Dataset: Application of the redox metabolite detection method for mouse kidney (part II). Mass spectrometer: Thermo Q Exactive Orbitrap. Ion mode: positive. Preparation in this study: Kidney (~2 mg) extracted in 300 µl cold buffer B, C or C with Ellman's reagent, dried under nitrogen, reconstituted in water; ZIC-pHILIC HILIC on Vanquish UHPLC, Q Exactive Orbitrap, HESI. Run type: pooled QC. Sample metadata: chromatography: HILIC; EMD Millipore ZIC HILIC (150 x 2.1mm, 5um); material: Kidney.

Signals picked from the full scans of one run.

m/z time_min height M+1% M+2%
229.032 2.69 2.1e5 - -
449.347 2.69 1.5e5 - -
103.054 2.69 1.4e5 - -
224.075 2.71 2.8e5 - -
848.769 2.73 2.6e5 56 -
221.036 2.73 2.3e5 - -
253.082 2.73 1.8e5 - -
198.052 2.73 1.6e5 - -
221.086 2.73 1.6e5 - -
252.107 2.76 9.8e5 - -
269.095 2.76 7.7e5 - -
162.058 2.76 6.8e5 - -
902.816 2.76 4.0e5 - -
178.986 2.76 1.9e5 - -
437.345 2.76 1.4e5 - -
90.066 2.76 1.3e5 - -
239.139 2.78 9.6e5 - -
160.097 2.78 4.7e5 - -
384.031 2.78 3.9e5 - -
219.080 2.78 2.6e5 - -
207.159 2.78 1.9e5 - -
113.107 2.78 1.4e5 - -
125.071 2.81 3.4e5 - -
193.041 2.81 2.7e5 - -
372.066 2.81 1.9e5 - -
144.138 2.81 1.6e5 - -
184.024 2.81 1.4e5 - -
193.002 2.81 1.3e5 - -
796.612 2.81 1.3e5 - -
127.050 2.83 5.6e5 - -
223.092 2.83 3.6e5 - -
904.830 2.83 2.4e5 - -
270.098 2.83 1.1e5 - -
196.154 2.86 9.8e5 - -
295.168 2.86 7.8e5 19 -
402.131 2.86 5.4e5 32 34
412.320 2.86 3.9e5 37 -
110.024 2.86 3.5e5 - -
330.227 2.86 2.4e5 - -
248.168 2.86 2.3e5 - -
133.086 2.86 2.2e5 - -
171.138 2.86 2.1e5 - -
748.612 2.86 1.6e5 - -
719.575 2.86 1.5e5 - -
205.086 2.86 1.5e5 - -
325.143 2.86 1.5e5 - -
454.389 2.86 1.0e5 - -
256.073 2.88 8.8e5 26 -
89.060 2.88 4.8e5 - -
250.110 2.88 4.3e5 - -
164.037 2.88 3.9e5 - -
900.800 2.88 2.4e5 - -
146.165 2.88 1.3e5 - -
155.118 2.88 1.2e5 - -
189.058 2.93 3.9e5 - -
227.066 2.93 2.7e5 - -
198.112 2.93 1.4e5 - -
320.243 2.93 1.3e5 - -
183.113 2.93 1.1e5 - -
282.118 2.93 1.0e5 - -
192.069 2.96 2.3e5 - -
158.096 2.96 2.2e5 - -
100.076 2.96 2.0e5 - -
374.063 2.96 1.6e5 - -
225.123 2.96 1.4e5 - -
298.096 2.98 5.2e5 - -
228.048 2.98 2.8e5 - -
105.033 2.98 2.6e5 - -
158.081 2.98 2.5e5 - -
340.393 2.98 1.7e5 - -
292.165 2.98 1.4e5 - -
627.535 2.98 1.1e5 - -
489.398 2.98 1.0e5 - -
204.069 3.00 2.9e5 - -
258.070 3.00 2.9e5 - -
270.315 3.00 2.1e5 - -
169.097 3.00 1.9e5 - -
186.149 3.00 1.8e5 - -
263.069 3.00 1.6e5 - -
131.162 3.00 1.1e5 - -
159.029 3.03 3.0e5 - -
144.102 3.03 2.5e5 - -
311.115 3.03 1.9e5 - -
872.768 3.03 1.8e5 - -
151.012 3.03 1.4e5 - -
185.117 3.03 1.4e5 - -
134.081 3.03 1.2e5 - -
798.538 3.03 9.4e4 - -
121.966 3.05 2.0e5 - -
137.071 3.05 1.2e5 - -
253.128 3.05 1.1e5 - -
233.914 3.08 5.8e5 - -
235.913 3.08 5.5e5 - -
304.211 3.08 4.1e5 - -
149.013 3.08 3.0e5 - -
190.050 3.08 2.3e5 - -
275.160 3.08 2.3e5 - -
248.185 3.08 1.9e5 - -
268.960 3.08 1.9e5 - -
822.753 3.08 1.6e5 - -
